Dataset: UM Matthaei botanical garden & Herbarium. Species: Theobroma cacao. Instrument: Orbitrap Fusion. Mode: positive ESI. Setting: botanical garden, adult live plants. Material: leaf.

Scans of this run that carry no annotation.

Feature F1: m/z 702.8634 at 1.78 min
data <- data.frame(mass = c(90.9771, 158.9641, 226.9514, 294.9388, 362.9263, 430.9135),
  height = c(10, 16, 100, 5, 18, 6))

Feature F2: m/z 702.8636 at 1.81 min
data <- data.frame(mass = c(90.9771, 158.9640, 226.9514, 294.9388, 362.9263, 430.9138),
  height = c(7, 13, 100, 5, 19, 5))

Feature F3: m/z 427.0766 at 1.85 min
data <- data.frame(mass = c(158.9970, 170.9961, 177.0071, 182.9975, 189.0071, 201.0074, 219.0175, 237.0288, 243.0174, 261.0280, 265.0227, 273.0278, 279.0387, 291.0389, 321.0492, 333.0483, 351.0601, 427.0753),
  height = c(5, 10, 3, 3, 8, 12, 10, 6, 18, 100, 16, 9, 50, 21, 37, 4, 6, 20))

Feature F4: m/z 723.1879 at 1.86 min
data <- data.frame(mass = c(80.0986, 96.9878, 189.0083, 230.1871, 240.0218, 243.0179, 261.0277, 273.0273, 279.0386, 291.0388, 321.0493, 333.0483, 351.0600, 381.0711, 399.0808, 441.0310, 441.0912, 501.1157),
  height = c(3, 3, 3, 2, 8, 4, 44, 4, 24, 15, 43, 5, 15, 58, 58, 5, 100, 3))

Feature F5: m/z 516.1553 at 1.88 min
data <- data.frame(mass = c(174.0388, 185.0420, 203.0528, 365.1053),
  height = c(22, 11, 13, 100))

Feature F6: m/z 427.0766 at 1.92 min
data <- data.frame(mass = c(158.9971, 170.9971, 177.0068, 189.0079, 201.0072, 219.0179, 237.0286, 243.0176, 247.0133, 261.0281, 265.0244, 273.0286, 279.0389, 291.0394, 321.0501, 321.0867, 351.0602, 427.0784),
  height = c(7, 9, 5, 8, 13, 7, 7, 14, 5, 100, 13, 7, 60, 24, 37, 6, 5, 15))

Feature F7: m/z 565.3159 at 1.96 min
data <- data.frame(mass = c(62.9783, 182.0116, 332.8346, 485.3587, 565.3137),
  height = c(3, 4, 5, 100, 43))

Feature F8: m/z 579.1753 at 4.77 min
data <- data.frame(mass = c(127.0392, 195.0999, 207.0984, 209.1147, 223.1297, 225.1088, 237.1091, 239.1241, 253.1406, 267.1188, 271.0599, 293.1824, 396.1761, 439.2174, 471.2429, 472.2282, 473.2602, 515.2699),
  height = c(5, 4, 4, 3, 6, 7, 9, 4, 8, 4, 100, 4, 5, 15, 5, 4, 3, 14))

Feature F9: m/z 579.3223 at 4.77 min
data <- data.frame(mass = c(127.0391, 195.0981, 207.0984, 223.1301, 225.1086, 237.1093, 239.1245, 253.1411, 267.1201, 271.0599, 287.0543, 293.1831, 313.1624, 396.1765, 439.2173, 471.2417, 472.2249, 515.2698),
  height = c(6, 4, 4, 7, 6, 9, 5, 7, 4, 100, 3, 4, 3, 5, 14, 5, 3, 17))

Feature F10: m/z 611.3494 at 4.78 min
data <- data.frame(mass = c(195.0988, 207.0993, 223.1304, 225.1094, 237.1097, 253.1408, 283.1513, 293.1833, 301.0703, 302.0741, 303.0759, 396.1757, 439.2172, 471.2436, 472.2266, 473.2599, 503.2690, 515.2700),
  height = c(30, 20, 28, 23, 25, 21, 22, 13, 65, 69, 71, 16, 68, 28, 16, 14, 18, 100))

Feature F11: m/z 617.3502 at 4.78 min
data <- data.frame(mass = c(75.0447, 223.1303, 237.1097, 253.1406, 266.1363, 280.1510, 293.1823, 472.2259, 479.2595, 497.2696, 509.2703, 512.2672, 515.2701, 527.2774, 545.2792, 585.3230, 588.3212, 617.3488),
  height = c(21, 15, 10, 11, 11, 10, 11, 18, 44, 32, 100, 9, 58, 9, 13, 15, 32, 11))

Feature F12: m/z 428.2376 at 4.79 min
data <- data.frame(mass = c(128.0822, 163.0729, 177.0879, 207.0988, 234.1100, 239.1240, 269.1351, 290.1468, 304.1625, 322.1735, 334.1732, 352.1833),
  height = c(3, 3, 7, 41, 3, 3, 5, 35, 3, 5, 100, 25))

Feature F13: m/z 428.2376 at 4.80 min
data <- data.frame(mass = c(63.9177, 74.9631, 147.1442, 177.0877, 192.8600, 207.0985, 211.0932, 287.8454, 290.1475, 309.1590, 334.1730, 352.1825),
  height = c(4, 5, 6, 8, 6, 38, 6, 6, 29, 6, 100, 28))

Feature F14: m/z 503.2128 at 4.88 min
data <- data.frame(mass = c(157.0472, 184.0334, 185.0420, 201.0369, 207.1371, 225.1474, 275.0742, 331.0996, 345.1158, 359.1322, 373.1465, 401.1792, 441.2079, 443.1868, 445.2045, 457.2073, 485.1971, 503.2093),
  height = c(13, 13, 33, 19, 5, 6, 3, 21, 6, 5, 5, 10, 3, 3, 4, 4, 5, 100))

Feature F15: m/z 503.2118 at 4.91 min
data <- data.frame(mass = c(97.1227, 108.0372, 157.0470, 173.1333, 184.0338, 185.0422, 201.0378, 254.3169, 331.1001, 401.1795, 431.1896, 445.2045, 457.2017, 485.2019, 503.2097),
  height = c(5, 5, 7, 6, 6, 12, 10, 6, 9, 7, 12, 7, 7, 10, 100))

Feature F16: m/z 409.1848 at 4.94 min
data <- data.frame(mass = c(54.0383, 82.8862, 91.0547, 148.9015, 211.1702, 212.1727, 328.1255, 391.2074, 409.1796),
  height = c(12, 12, 22, 13, 21, 37, 14, 21, 100))

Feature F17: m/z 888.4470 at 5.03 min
data <- data.frame(mass = c(193.1225, 209.1167, 211.1329, 227.1274, 267.1586, 283.1537, 285.1691, 301.1647, 344.3085, 352.9586, 475.2685, 493.2776, 511.2899, 601.6925),
  height = c(24, 19, 44, 7, 16, 22, 39, 35, 6, 6, 18, 26, 100, 7))

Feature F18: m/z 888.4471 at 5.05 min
data <- data.frame(mass = c(91.0545, 191.1071, 193.1224, 209.1169, 211.1325, 267.1589, 283.1538, 285.1692, 301.1638, 420.3308, 475.2690, 493.2778, 511.2899),
  height = c(5, 11, 22, 11, 45, 17, 22, 32, 32, 6, 16, 43, 100))

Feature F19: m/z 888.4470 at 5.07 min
data <- data.frame(mass = c(175.1114, 193.1227, 209.1174, 210.7739, 211.1329, 227.1282, 241.1425, 267.1599, 283.1550, 285.1695, 301.1648, 305.6873, 475.2687, 493.2804, 511.2906, 705.4928, 723.2806, 779.6594),
  height = c(9, 33, 19, 7, 58, 9, 10, 20, 18, 34, 46, 8, 16, 37, 100, 7, 7, 6))

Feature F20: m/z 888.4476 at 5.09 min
data <- data.frame(mass = c(181.1226, 193.1227, 209.1169, 211.1327, 267.1584, 283.1557, 285.1694, 301.1646, 326.0513, 380.1565, 435.4495, 475.2701, 493.2792, 511.2899),
  height = c(6, 28, 10, 46, 16, 19, 31, 38, 8, 8, 7, 19, 25, 100))

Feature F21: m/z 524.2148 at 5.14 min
data <- data.frame(mass = c(121.0286, 122.0321, 156.1024, 167.0703, 175.0392, 191.0702, 207.0451, 207.0652, 241.1450, 242.1479, 303.1138, 318.1540, 345.1322, 477.2498),
  height = c(8, 3, 13, 10, 14, 77, 5, 100, 3, 9, 2, 3, 15, 2))

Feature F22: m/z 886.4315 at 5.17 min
data <- data.frame(mass = c(67.0551, 85.0292, 93.0704, 145.0497, 175.1117, 193.1225, 201.7865, 211.1328, 225.1123, 267.1601, 285.1694, 299.1488, 491.2626, 509.2750, 522.1956, 526.6462, 688.6103, 836.5051),
  height = c(2, 2, 2, 3, 5, 15, 2, 40, 4, 9, 28, 38, 10, 100, 2, 3, 3, 3))

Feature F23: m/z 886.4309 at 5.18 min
data <- data.frame(mass = c(81.0340, 85.0291, 91.0395, 175.1113, 193.1224, 211.1329, 225.1120, 267.1594, 285.1698, 299.1491, 473.2556, 491.2640, 509.2745),
  height = c(2, 3, 2, 3, 16, 33, 6, 11, 26, 45, 3, 11, 100))

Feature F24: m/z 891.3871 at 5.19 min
data <- data.frame(mass = c(112.1321, 128.1052, 160.9110, 176.1304, 207.0653, 304.1490, 631.2608, 737.8664, 759.8304, 873.3803, 891.3842),
  height = c(6, 6, 6, 6, 9, 7, 10, 7, 8, 10, 100))

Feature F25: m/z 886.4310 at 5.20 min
data <- data.frame(mass = c(67.0551, 81.0339, 93.0704, 109.1012, 175.1123, 193.1219, 211.1329, 225.1124, 227.1285, 267.1588, 285.1696, 299.1488, 317.1598, 473.2530, 491.2652, 509.2740, 741.7106, 753.5435),
  height = c(2, 2, 2, 2, 2, 14, 40, 5, 2, 10, 26, 39, 2, 4, 12, 100, 2, 2))

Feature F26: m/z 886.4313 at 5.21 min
data <- data.frame(mass = c(62.0941, 81.0341, 91.0396, 125.0965, 167.0699, 193.1225, 211.1329, 225.1115, 267.1595, 285.1697, 299.1486, 336.7768, 473.2518, 491.2628, 509.2740, 527.2825, 747.2906, 820.5847),
  height = c(2, 3, 2, 2, 3, 18, 36, 6, 14, 30, 48, 2, 5, 14, 100, 3, 3, 3))

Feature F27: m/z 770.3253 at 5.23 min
data <- data.frame(mass = c(175.0391, 205.1211, 207.0652, 223.1331, 351.1093, 369.1173),
  height = c(4, 7, 100, 18, 5, 11))

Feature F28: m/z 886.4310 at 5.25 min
data <- data.frame(mass = c(91.0554, 146.1529, 193.1227, 211.1326, 225.1132, 253.2504, 267.1591, 285.1698, 299.1494, 336.6719, 491.2621, 509.2745, 745.9108, 802.6486),
  height = c(5, 5, 13, 38, 5, 5, 14, 31, 54, 6, 11, 100, 10, 6))

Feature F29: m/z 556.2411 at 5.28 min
data <- data.frame(mass = c(66.0195, 68.0450, 161.0592, 162.1772, 191.0698, 195.1025, 205.0861, 206.0937, 207.1013, 238.1778, 252.0762, 265.1378, 285.1481, 341.1382, 359.1480, 503.8481),
  height = c(3, 3, 4, 3, 5, 5, 15, 99, 8, 3, 4, 4, 8, 100, 7, 4))

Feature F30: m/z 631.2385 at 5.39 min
data <- data.frame(mass = c(263.1254, 270.9178, 351.9477, 391.0987, 409.1112, 631.2361),
  height = c(23, 2, 2, 14, 14, 100))
